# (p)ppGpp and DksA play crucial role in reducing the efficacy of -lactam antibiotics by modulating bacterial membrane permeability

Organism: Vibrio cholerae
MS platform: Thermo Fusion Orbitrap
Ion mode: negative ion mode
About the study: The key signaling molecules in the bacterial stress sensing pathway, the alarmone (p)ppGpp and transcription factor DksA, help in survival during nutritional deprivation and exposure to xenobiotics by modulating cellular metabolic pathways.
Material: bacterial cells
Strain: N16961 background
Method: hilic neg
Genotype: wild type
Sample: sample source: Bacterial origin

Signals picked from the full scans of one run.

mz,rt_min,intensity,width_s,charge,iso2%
264.961,7.12,8.5e3,21,-,-
592.812,7.12,7.0e3,9,-,-
181.072,7.12,6.9e3,16,-,-
450.845,7.12,6.9e3,9,-,-
528.832,7.12,6.9e3,12,-,-
532.808,7.12,6.7e3,9,-,-
372.849,7.12,5.5e3,9,-,-
134.943,7.15,5.3e4,50,-,-
550.879,7.15,5.2e4,7,-,-
452.902,7.15,5.1e4,7,-,-
324.914,7.15,5.0e4,7,-,-
648.856,7.15,4.9e4,7,-,-
114.980,7.15,4.4e4,14,-,-
632.861,7.15,4.4e4,7,-,-
648.874,7.15,4.2e4,7,-,-
280.888,7.15,3.9e4,12,-,-
396.894,7.15,3.9e4,7,-,-
356.941,7.15,3.6e4,7,-,-
536.881,7.15,3.5e4,7,-,-
422.891,7.15,3.3e4,7,-,-
384.867,7.15,3.1e4,12,-,-
242.950,7.15,3.1e4,7,-,-
674.794,7.15,3.1e4,7,-,-
139.975,7.15,2.9e4,11,-,-
454.918,7.15,2.9e4,7,-,-
770.773,7.15,2.8e4,7,-,-
426.878,7.15,2.7e4,7,-,-
330.898,7.15,2.6e4,9,-,-
482.844,7.15,2.4e4,11,-,-
576.817,7.15,2.4e4,9,-,-
354.925,7.15,2.4e4,7,-,-
882.766,7.15,2.4e4,7,-,-
650.854,7.15,2.3e4,7,-,-
118.931,7.15,2.0e4,34,-,-
634.858,7.15,1.9e4,7,-,-
428.875,7.15,1.8e4,7,-,-
143.970,7.15,1.8e4,7,-,-
226.937,7.15,1.8e4,7,-,-
412.908,7.15,1.8e4,7,-,-
230.924,7.15,1.8e4,9,-,-
552.876,7.15,1.7e4,7,-,-
380.880,7.15,1.6e4,7,-,-
160.993,7.15,1.6e4,11,-,-
884.767,7.15,1.6e4,7,-,-
590.850,7.15,1.6e4,7,-,-
484.842,7.15,1.6e4,11,-,-
772.771,7.15,1.5e4,7,-,-
634.841,7.15,1.5e4,7,-,-
524.855,7.15,1.5e4,7,-,-
288.887,7.15,1.4e4,14,-,-
380.863,7.15,1.4e4,9,-,-
314.931,7.15,1.4e4,7,-,-
478.840,7.15,1.4e4,9,-,-
592.830,7.15,1.2e4,7,-,-
510.884,7.15,1.2e4,7,-,-
742.778,7.15,1.2e4,7,-,-
314.885,7.15,1.2e4,9,-,-
478.857,7.15,1.2e4,7,-,-
788.766,7.15,1.1e4,7,-,-
156.470,7.15,1.0e4,9,-,-
760.743,7.15,9.2e3,9,-,-
674.775,7.15,8.6e3,7,-,-
550.774,7.15,8.1e3,9,-,-
438.886,7.15,8.1e3,7,-,-
258.964,7.15,7.3e3,7,-,-
282.903,7.15,7.3e3,7,-,-
134.944,7.15,7.0e3,39,-,-
396.877,7.15,7.0e3,7,-,-
120.928,7.15,6.8e3,11,-,-
728.745,7.15,6.0e3,7,-,-
630.785,7.15,5.5e3,9,-,-
100.964,7.15,4.8e3,9,-,-
157.015,7.18,4.6e4,9,2,-
378.865,7.18,4.6e4,11,-,-
476.842,7.18,3.9e4,9,-,-
156.965,7.18,3.7e4,5,-,-
156.468,7.18,3.6e4,7,-,-
744.853,7.18,3.4e4,7,-,-
286.890,7.18,2.6e4,14,-,-
688.791,7.18,2.0e4,9,-,-
386.865,7.18,1.8e4,11,-,-
690.808,7.18,1.7e4,7,-,-
532.925,7.18,1.4e4,9,-,-
454.899,7.18,1.4e4,7,-,-
536.863,7.18,1.4e4,7,-,-
658.779,7.18,1.2e4,7,-,-
580.821,7.18,1.2e4,9,-,-
157.106,7.18,1.2e4,9,-,-
560.803,7.18,1.1e4,9,-,-
256.947,7.18,1.0e4,7,-,-
97.977,7.18,9.6e3,7,-,-
144.954,7.18,8.2e3,11,-,-
282.886,7.18,8.1e3,9,-,-
468.828,7.18,7.5e3,9,-,-
160.968,7.18,7.0e3,11,-,-
494.853,7.18,7.0e3,7,-,-
412.862,7.18,6.7e3,7,-,-
744.776,7.18,6.6e3,7,-,-
434.948,7.20,4.4e4,9,-,-
572.861,7.20,2.1e4,5,-,-
